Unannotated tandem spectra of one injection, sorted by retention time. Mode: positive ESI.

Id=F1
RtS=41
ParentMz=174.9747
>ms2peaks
(78.9823,102)
(80.9941,71)
(99.0031,87)
(100.9551,64)
(105.8795,93)
(108.9099,67)
(113.1154,73)
(115.9688,91)
(116.9750,67)
(119.0330,77)
(120.9543,91)
(122.9461,96)
(132.0410,99)
(132.0867,90)
(132.8990,85)
(133.9231,59)
(133.9807,91)
(134.9408,85)
(134.9927,64)
(138.9513,296)
(139.0697,112)
(140.9657,83)
(142.9839,74)
(143.9673,129)
(148.9520,100)
(152.9456,83)
(154.9677,59)
(156.9192,79)
(156.9614,576)
(157.9629,99)
(158.9703,102)
(159.0381,77)
(172.9687,111)
(172.9919,65)
(174.9742,999)

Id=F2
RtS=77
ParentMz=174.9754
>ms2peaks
(57.8887,72)
(76.9174,82)
(90.0886,97)
(90.9056,84)
(98.9853,88)
(110.0353,79)
(110.9757,97)
(116.9289,95)
(116.9750,88)
(118.9203,74)
(120.9208,77)
(120.9531,61)
(122.9482,143)
(125.9699,69)
(129.0316,84)
(133.9747,138)
(134.9422,100)
(137.9211,114)
(138.9508,158)
(139.9516,101)
(140.9578,169)
(141.9660,58)
(142.9839,113)
(146.9572,97)
(149.0589,82)
(153.9647,106)
(154.9705,116)
(155.9719,114)
(156.9612,565)
(157.9622,74)
(158.9621,85)
(159.1384,60)
(170.9634,145)
(172.9714,130)
(173.0184,90)
(174.9747,999)

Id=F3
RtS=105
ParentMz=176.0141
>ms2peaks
(54.9339,220)
(78.9855,283)
(95.0846,276)
(97.9653,239)
(104.0485,209)
(106.9925,349)
(116.0523,242)
(116.9295,239)
(118.9376,224)
(118.9681,287)
(120.9541,500)
(121.9549,235)
(122.9498,669)
(125.0060,231)
(133.9784,312)
(134.9420,209)
(138.9516,999)
(139.9597,147)
(140.9601,562)
(141.9541,125)
(150.9507,173)
(152.9552,187)
(154.9829,147)
(156.8770,191)
(156.9634,658)
(158.8903,191)
(158.9567,364)
(159.9721,250)
(161.9596,220)
(169.9855,143)
(170.0607,184)

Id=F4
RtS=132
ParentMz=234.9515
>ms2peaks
(76.0030,138)
(96.0836,130)
(99.9866,179)
(112.9889,134)
(116.9298,129)
(120.9602,112)
(122.9691,106)
(132.9036,116)
(136.9306,112)
(143.0053,119)
(148.9132,112)
(156.9915,134)
(159.9168,112)
(162.9909,132)
(164.9816,117)
(168.9251,171)
(169.9403,125)
(173.9295,142)
(175.0666,110)
(178.9235,106)
(183.9109,108)
(183.9486,144)
(186.9387,117)
(188.1406,132)
(191.9373,134)
(193.0670,117)
(193.1499,125)
(193.9491,130)
(194.9085,110)
(198.9283,224)
(203.2581,117)
(203.9265,114)
(216.9429,438)
(218.1045,117)
(218.9414,110)
(234.9508,999)

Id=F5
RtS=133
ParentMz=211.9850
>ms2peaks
(97.9575,137)
(114.1074,121)
(115.9692,131)
(118.9202,92)
(120.9537,108)
(122.9448,99)
(122.9669,101)
(132.8303,142)
(132.9174,90)
(133.9789,999)
(138.9668,113)
(141.0011,99)
(142.9841,347)
(150.9677,92)
(151.9905,112)
(152.9994,108)
(156.9730,216)
(158.9789,149)
(161.9646,104)
(163.9604,220)
(164.9280,135)
(172.9691,216)
(172.9974,106)
(174.9881,146)
(175.9700,95)
(176.9867,101)
(186.9264,97)
(188.9787,108)
(193.9487,122)
(194.9088,189)
(194.9388,92)
(194.9943,103)
(200.9477,139)
(201.9169,106)
(203.8793,95)
(204.9622,113)

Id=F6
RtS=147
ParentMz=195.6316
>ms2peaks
(91.0592,70)
(97.9929,84)
(98.9873,103)
(106.9952,120)
(107.0528,80)
(109.0656,85)
(109.9622,103)
(110.8647,84)
(116.9325,138)
(120.9521,210)
(123.0242,103)
(134.9395,172)
(135.0436,93)
(138.9586,455)
(140.9634,108)
(152.9478,90)
(152.9699,80)
(154.8987,80)
(154.9470,74)
(156.9645,298)
(158.9729,102)
(168.9242,115)
(173.0079,100)
(174.8878,113)
(174.9762,999)
(175.9410,100)
(175.9911,88)
(176.9303,85)
(176.9874,273)
(187.0896,88)
(189.9665,79)
(191.0229,103)
(192.8845,88)
(192.9068,102)
(192.9825,97)
(193.9545,100)

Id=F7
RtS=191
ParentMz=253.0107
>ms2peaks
(84.9396,90)
(84.9579,75)
(97.9950,67)
(98.9842,70)
(115.9560,86)
(121.9111,71)
(133.9693,78)
(164.9202,69)
(165.0788,95)
(168.9196,82)
(170.0296,89)
(170.9572,130)
(184.9072,67)
(185.1073,83)
(188.9788,77)
(191.9308,66)
(195.0694,70)
(198.9283,353)
(199.9614,77)
(200.9465,74)
(203.9254,77)
(210.9015,67)
(216.9378,293)
(221.9262,71)
(223.9237,67)
(224.9274,130)
(225.0019,72)
(230.9290,127)
(231.0959,69)
(231.9217,80)
(233.9302,71)
(234.9521,999)
(235.9534,196)
(239.9430,86)
(241.9240,78)
(248.9362,99)

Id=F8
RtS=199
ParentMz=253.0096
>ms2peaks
(98.9873,99)
(99.9898,178)
(137.0027,86)
(137.9584,85)
(144.0389,94)
(152.9515,123)
(154.9432,94)
(157.0114,99)
(157.9769,108)
(160.1934,99)
(163.0465,111)
(170.9510,167)
(171.9427,114)
(172.8929,82)
(176.9788,83)
(180.9199,85)
(194.0544,86)
(194.1042,78)
(198.9303,370)
(203.9162,157)
(203.9417,107)
(206.1564,77)
(211.9813,81)
(214.9356,116)
(216.9386,404)
(221.9408,94)
(230.9266,179)
(232.9459,88)
(234.9507,999)
(235.9594,82)
(236.8917,93)
(236.9462,78)
(239.9582,79)
(243.9161,90)
(243.9875,100)
(248.9372,174)

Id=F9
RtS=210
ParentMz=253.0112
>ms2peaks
(103.0129,111)
(140.0585,89)
(147.0706,111)
(152.9471,165)
(159.0557,103)
(172.9243,92)
(174.1420,101)
(174.9859,273)
(178.9306,97)
(186.9156,100)
(188.9404,122)
(188.9635,90)
(191.0751,109)
(193.9104,101)
(193.9519,101)
(193.9824,103)
(198.9291,190)
(199.9374,94)
(203.9162,87)
(209.0927,92)
(209.9442,95)
(212.0812,89)
(212.9181,97)
(215.0706,100)
(216.9424,254)
(217.1039,89)
(222.9489,98)
(230.0966,95)
(231.9402,112)
(232.9945,103)
(233.9149,104)
(234.9508,999)
(235.9534,162)
(236.9513,226)
(241.9389,92)
(247.0901,90)

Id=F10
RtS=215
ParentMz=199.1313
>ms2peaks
(45.9218,107)
(74.9566,109)
(78.9815,95)
(98.0579,112)
(101.9503,133)
(106.9920,272)
(116.9385,90)
(116.9708,93)
(118.9247,91)
(119.1285,121)
(120.9537,211)
(121.9484,86)
(122.9482,195)
(123.9477,91)
(124.9991,102)
(131.0447,135)
(133.9946,126)
(136.9563,140)
(138.9621,181)
(139.0052,105)
(139.9649,104)
(140.9577,358)
(143.9507,137)
(149.9851,88)
(156.9647,362)
(158.9703,283)
(160.0099,130)
(165.0507,88)
(174.9760,999)
(176.9810,346)
(177.9853,102)
(178.0092,91)
(179.9666,111)
(183.9487,107)
(192.9861,188)
(194.9927,214)

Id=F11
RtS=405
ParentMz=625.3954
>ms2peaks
(247.9335,71)
(291.9409,46)
(413.9747,42)
(455.9859,61)
(475.9906,67)
(477.9920,77)
(540.0027,152)
(541.0074,46)
(558.0210,43)
(622.0271,999)
(623.0306,369)
(625.3950,147)

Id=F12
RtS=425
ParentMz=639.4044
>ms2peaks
(78.9850,61)
(97.0800,52)
(123.0794,49)
(154.9285,51)
(171.0583,67)
(214.1301,58)
(292.2514,53)
(297.0755,63)
(300.8852,56)
(301.1373,140)
(302.9056,60)
(321.2108,49)
(345.2408,55)
(357.2430,82)
(369.8931,51)
(375.2455,76)
(378.3523,53)
(381.1337,60)
(388.8607,57)
(390.8076,73)
(420.8338,51)
(449.3673,97)
(457.8521,55)
(466.1328,53)
(466.8112,52)
(487.4535,70)
(493.4983,50)
(498.1861,73)
(505.4493,53)
(537.2649,56)
(537.7626,63)
(538.3206,70)
(541.7576,55)
(598.7088,56)
(637.8344,59)
(639.4079,999)

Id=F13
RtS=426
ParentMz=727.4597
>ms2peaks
(175.1115,31)
(202.0809,23)
(279.0580,24)
(280.9574,29)
(282.3186,27)
(322.8837,29)
(331.6875,30)
(346.2462,24)
(368.8806,23)
(384.2448,25)
(386.4496,39)
(399.3741,24)
(411.0468,32)
(425.2209,24)
(436.3238,29)
(440.3526,34)
(451.1210,28)
(472.2733,24)
(472.7875,25)
(476.8030,25)
(480.8916,23)
(499.7980,32)
(501.8133,33)
(511.8202,28)
(513.8370,26)
(520.4689,27)
(537.0206,30)
(547.1383,25)
(571.7566,29)
(600.7597,29)
(612.9733,24)
(615.2344,26)
(617.3754,25)
(642.3558,23)
(659.1459,29)
(727.4597,999)

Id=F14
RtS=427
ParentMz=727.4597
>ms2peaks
(133.0895,34)
(143.0625,36)
(195.1416,36)
(220.0998,36)
(268.1775,34)
(287.1513,40)
(301.1406,36)
(318.9274,32)
(344.2112,32)
(345.2410,39)
(355.2149,31)
(357.2297,32)
(368.0756,30)
(385.9264,29)
(404.2078,33)
(412.2489,29)
(414.8281,37)
(460.8405,34)
(469.8056,28)
(469.8444,30)
(472.8266,37)
(489.7959,31)
(496.5902,29)
(509.7761,39)
(540.7773,29)
(563.4496,32)
(566.0291,40)
(608.4387,34)
(614.7466,39)
(647.9964,32)
(652.7213,28)
(660.4078,30)
(677.3917,32)
(689.4099,39)
(725.5908,43)
(727.4597,999)

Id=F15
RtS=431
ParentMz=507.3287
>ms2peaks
(112.0466,14)
(127.0364,24)
(142.0560,17)
(155.0679,30)
(163.0163,19)
(186.0876,16)
(201.0789,21)
(217.0812,14)
(226.9024,15)
(239.0784,15)
(243.1199,24)
(245.1255,19)
(262.1033,14)
(265.1162,16)
(286.0552,17)
(293.0335,16)
(317.1546,14)
(322.2018,15)
(324.1853,14)
(326.3975,18)
(334.1213,20)
(339.2279,14)
(343.0686,15)
(362.9749,20)
(379.9741,14)
(381.1921,35)
(393.0823,15)
(418.7117,15)
(421.2166,26)
(422.1871,18)
(422.3195,15)
(432.8136,15)
(446.3172,21)
(461.2655,15)
(480.9662,14)
(507.3289,999)

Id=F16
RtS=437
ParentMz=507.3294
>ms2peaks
(109.0282,92)
(111.0427,72)
(140.0750,66)
(182.9954,72)
(185.0774,73)
(197.0679,65)
(207.0222,61)
(207.0994,67)
(218.1280,73)
(227.1119,77)
(253.1737,65)
(255.1355,77)
(266.0880,71)
(266.8994,83)
(301.1575,66)
(308.0898,71)
(309.0710,73)
(309.2283,66)
(317.1085,63)
(323.1962,72)
(330.0493,66)
(353.8333,62)
(356.1968,68)
(371.2476,62)
(378.1626,60)
(381.0132,83)
(386.2072,73)
(390.8977,65)
(397.0848,77)
(400.9765,62)
(408.0011,60)
(408.9333,65)
(443.2355,67)
(446.8379,67)
(459.2736,68)
(507.3270,999)

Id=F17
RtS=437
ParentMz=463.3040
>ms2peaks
(100.9012,78)
(153.1077,86)
(164.9229,84)
(168.9709,74)
(170.1591,69)
(180.9624,88)
(193.0753,94)
(199.0963,84)
(201.0760,80)
(207.0622,69)
(217.1075,73)
(228.1166,88)
(238.2153,74)
(267.1690,68)
(285.0171,161)
(286.0786,68)
(291.9019,73)
(292.8871,98)
(293.1797,84)
(299.8893,84)
(311.0488,66)
(323.2552,68)
(330.2772,69)
(340.2354,81)
(345.2337,109)
(357.1688,84)
(357.2256,86)
(361.2116,84)
(363.1868,68)
(370.9641,92)
(377.1890,84)
(379.0871,86)
(395.9646,72)
(434.2124,77)
(452.8800,66)
(463.3020,999)

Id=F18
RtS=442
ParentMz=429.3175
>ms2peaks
(68.9988,63)
(77.0046,73)
(127.0118,60)
(156.9990,58)
(158.9630,97)
(212.0957,54)
(220.1174,67)
(234.1643,53)
(241.1886,60)
(284.1252,51)
(287.1490,55)
(291.8913,58)
(292.9006,55)
(297.0629,55)
(311.2992,87)
(311.3365,55)
(313.2179,52)
(315.1928,54)
(324.3340,132)
(325.3281,56)
(332.9232,55)
(336.8522,58)
(337.2079,55)
(338.2059,63)
(339.2133,60)
(340.2216,60)
(343.8570,51)
(349.9031,52)
(370.8648,51)
(389.3352,56)
(390.8499,56)
(391.3422,71)
(397.3584,52)
(398.1672,62)
(427.2272,53)
(429.3201,999)

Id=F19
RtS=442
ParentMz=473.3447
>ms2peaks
(109.0946,105)
(119.1220,105)
(138.8589,79)
(149.0104,88)
(158.9655,140)
(191.0394,95)
(195.0999,86)
(211.0721,83)
(233.9302,111)
(270.3336,109)
(270.8699,81)
(281.0640,102)
(292.9145,86)
(295.2053,127)
(299.1860,96)
(309.6936,85)
(313.2195,83)
(314.3710,92)
(343.2380,89)
(345.2482,108)
(355.1360,98)
(355.2155,187)
(357.1619,78)
(366.0301,92)
(367.8313,81)
(377.2509,92)
(380.1879,102)
(388.3552,94)
(388.8372,85)
(407.2027,78)
(429.2889,89)
(434.1422,86)
(453.8326,88)
(471.3387,101)
(471.4268,101)
(473.3415,999)

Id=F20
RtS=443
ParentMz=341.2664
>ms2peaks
(111.1139,130)
(137.1331,78)
(142.9245,85)
(145.0164,105)
(151.0777,110)
(153.0634,99)
(159.1184,122)
(164.1554,121)
(183.1165,87)
(196.9312,105)
(198.0655,112)
(203.1136,126)
(223.1093,98)
(227.0850,90)
(235.0595,106)
(236.8979,117)
(237.1060,106)
(247.1027,87)
(254.0064,87)
(266.8507,115)
(269.1516,89)
(277.2112,115)
(281.2606,114)
(283.2612,119)
(288.2110,130)
(289.1736,85)
(291.9048,90)
(296.2934,161)
(301.1511,94)
(313.2053,94)
(314.9704,115)
(315.1822,90)
(321.2081,87)
(321.3708,92)
(331.2169,83)
(341.2650,999)

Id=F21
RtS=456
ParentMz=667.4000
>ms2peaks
(80.9458,74)
(104.0607,62)
(125.0213,90)
(128.0669,64)
(152.0420,68)
(153.0560,75)
(233.0704,63)
(245.0663,62)
(274.8958,89)
(300.0167,68)
(325.2097,58)
(336.1373,63)
(336.9907,64)
(339.2827,82)
(343.2255,68)
(359.2010,63)
(367.2519,63)
(369.0981,58)
(375.2457,68)
(382.1938,81)
(393.1965,59)
(403.3167,59)
(449.8476,58)
(465.8193,60)
(468.8146,69)
(472.8089,64)
(478.8278,78)
(512.7693,75)
(517.1451,68)
(555.3292,66)
(557.1390,60)
(581.2884,63)
(606.2388,58)
(622.0328,101)
(664.4698,74)
(667.4019,999)

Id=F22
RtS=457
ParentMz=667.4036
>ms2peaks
(165.1145,80)
(171.0759,99)
(172.8721,96)
(202.1516,85)
(226.1455,83)
(227.1421,72)
(242.8866,85)
(273.0301,106)
(295.1985,83)
(322.0627,94)
(322.2055,98)
(334.0233,73)
(340.2231,86)
(355.2073,96)
(356.0921,83)
(356.4073,80)
(361.2764,73)
(362.8765,96)
(365.3156,114)
(369.1060,125)
(380.2259,99)
(450.8477,124)
(455.7787,101)
(477.2720,91)
(490.7862,101)
(513.7380,85)
(530.1740,75)
(552.7701,112)
(557.8246,80)
(566.2418,85)
(581.2888,133)
(644.3982,81)
(646.0242,81)
(664.4694,94)
(665.4797,73)
(667.3991,999)

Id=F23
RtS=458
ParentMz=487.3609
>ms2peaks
(80.9458,110)
(93.9675,88)
(102.0547,120)
(147.1284,111)
(156.9791,110)
(180.9147,115)
(194.9001,105)
(212.0611,96)
(214.9251,101)
(222.9016,88)
(240.9226,188)
(259.2387,118)
(280.9508,96)
(297.1315,108)
(297.1692,76)
(299.8930,78)
(302.8990,80)
(306.8839,85)
(310.1102,88)
(313.2126,144)
(322.8637,91)
(325.8627,86)
(335.1870,93)
(341.0869,88)
(342.8883,93)
(349.8624,86)
(350.2380,78)
(355.2223,123)
(357.1470,95)
(372.9044,88)
(388.8820,88)
(440.2192,113)
(442.8383,83)
(448.3397,113)
(450.3245,96)
(487.3607,999)

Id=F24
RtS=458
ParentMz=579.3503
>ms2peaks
(81.0067,58)
(158.9600,59)
(181.0511,59)
(183.1058,63)
(194.9722,71)
(200.9045,71)
(207.0481,62)
(218.0871,70)
(240.9233,111)
(241.9302,67)
(244.1492,56)
(271.1580,63)
(280.9375,68)
(301.1404,190)
(304.2360,57)
(325.2131,78)
(329.2843,56)
(334.2123,63)
(356.0133,74)
(360.3664,85)
(379.2654,62)
(396.8497,81)
(405.2915,59)
(422.8100,71)
(426.0331,73)
(429.2026,75)
(437.0259,78)
(446.0444,64)
(453.2022,59)
(457.7671,61)
(473.2502,72)
(494.9524,70)
(552.7935,63)
(574.8554,62)
(577.4512,57)
(579.3486,999)

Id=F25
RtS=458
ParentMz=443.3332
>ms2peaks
(146.8970,53)
(147.1212,64)
(174.8932,62)
(193.0478,67)
(194.1958,64)
(194.9084,70)
(200.0401,57)
(203.0968,70)
(227.0585,70)
(231.0990,64)
(249.9704,57)
(261.2849,74)
(278.9750,62)
(288.1234,64)
(289.8435,64)
(303.1447,53)
(303.1828,51)
(319.1901,112)
(320.8699,62)
(324.8981,53)
(325.2314,60)
(329.2014,68)
(331.2171,69)
(341.2411,75)
(345.8876,93)
(353.1833,53)
(355.1924,51)
(357.2034,61)
(358.2369,56)
(364.2563,82)
(383.0223,56)
(395.2097,63)
(400.7818,70)
(402.8180,57)
(410.6520,72)
(443.3332,999)

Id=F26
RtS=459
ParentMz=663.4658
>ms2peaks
(80.9530,71)
(119.0505,82)
(121.0675,71)
(133.0872,103)
(136.0621,89)
(175.1460,71)
(231.0809,68)
(264.8801,75)
(279.1278,87)
(295.2088,71)
(300.8834,96)
(319.0978,68)
(336.8487,78)
(341.2008,85)
(343.2321,68)
(353.0302,83)
(363.2174,68)
(373.2769,87)
(385.1598,82)
(388.2691,71)
(430.2947,100)
(440.3694,87)
(444.3373,69)
(462.8682,101)
(481.8213,75)
(505.7400,68)
(523.8579,78)
(534.7658,80)
(541.0038,79)
(554.7536,68)
(590.7499,80)
(596.9459,68)
(599.7809,94)
(615.8215,86)
(660.7552,76)
(663.4617,999)

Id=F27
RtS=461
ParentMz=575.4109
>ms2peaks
(134.0981,46)
(158.9729,62)
(164.9203,60)
(199.0459,50)
(226.1811,50)
(283.8838,48)
(295.2154,57)
(297.2786,56)
(301.1417,69)
(303.1790,97)
(306.1319,56)
(315.1397,51)
(317.2111,50)
(322.8943,51)
(323.2230,63)
(329.1470,60)
(335.2631,87)
(336.8630,62)
(342.8954,54)
(344.8488,52)
(346.8233,57)
(362.2554,69)
(373.9413,59)
(392.8693,54)
(405.9438,63)
(423.8526,57)
(426.1805,49)
(462.8164,48)
(464.8629,60)
(468.9781,48)
(471.8195,52)
(505.4892,51)
(517.3422,51)
(554.0978,47)
(565.9008,69)
(575.4133,999)

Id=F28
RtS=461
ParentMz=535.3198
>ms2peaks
(87.1004,80)
(122.9382,71)
(134.9997,58)
(137.0912,65)
(155.0274,52)
(170.0608,65)
(173.0131,64)
(174.0738,67)
(183.0653,65)
(196.8642,55)
(217.1924,60)
(240.1276,72)
(262.9228,57)
(285.1723,103)
(285.3360,57)
(298.8780,51)
(303.1820,226)
(304.1859,102)
(305.2238,63)
(321.1921,81)
(343.2138,60)
(374.6836,63)
(378.8432,75)
(385.0282,61)
(398.8298,74)
(402.7818,62)
(402.8895,51)
(444.8357,50)
(455.5322,56)
(460.8512,62)
(473.1763,50)
(499.1778,52)
(532.3896,199)
(533.2631,54)
(533.4052,68)
(535.3225,999)

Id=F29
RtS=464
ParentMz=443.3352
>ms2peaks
(84.9579,28)
(120.0111,32)
(125.0148,35)
(128.0513,42)
(148.9692,28)
(154.9409,32)
(155.0251,32)
(158.9706,43)
(172.0524,30)
(178.0647,38)
(191.1439,29)
(193.0506,31)
(223.9386,30)
(226.9474,34)
(233.1161,32)
(258.0782,42)
(263.0778,34)
(263.1065,37)
(279.7160,42)
(294.1748,39)
(319.2079,29)
(326.1821,33)
(329.2401,74)
(337.1844,51)
(348.0279,34)
(348.8146,31)
(357.1432,34)
(359.1485,35)
(360.8571,31)
(395.2492,32)
(398.2229,37)
(418.2198,31)
(427.1294,28)
(436.1578,29)
(441.5383,29)
(443.3321,999)

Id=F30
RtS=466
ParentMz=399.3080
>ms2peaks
(109.1010,76)
(113.9673,60)
(132.9864,79)
(141.0177,90)
(149.9875,78)
(165.0890,81)
(171.0759,75)
(177.1297,68)
(193.9465,81)
(216.2619,67)
(227.0581,55)
(235.0169,59)
(255.1261,53)
(261.0214,79)
(275.0575,76)
(290.0669,56)
(305.1242,56)
(305.1820,61)
(306.2260,71)
(314.1874,54)
(319.9577,65)
(321.2284,58)
(322.2161,65)
(322.3303,59)
(322.8123,59)
(336.3671,63)
(351.2059,54)
(355.2063,62)
(360.8797,65)
(377.0193,62)
(380.3097,58)
(383.1754,75)
(384.1595,54)
(395.9608,73)
(397.2356,58)
(399.3083,999)

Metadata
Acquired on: maXis
Sample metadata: method: C18 reverse phase, positive ESI LC-MS/MS; run type: blank
Keywords: Metabolomics
Repository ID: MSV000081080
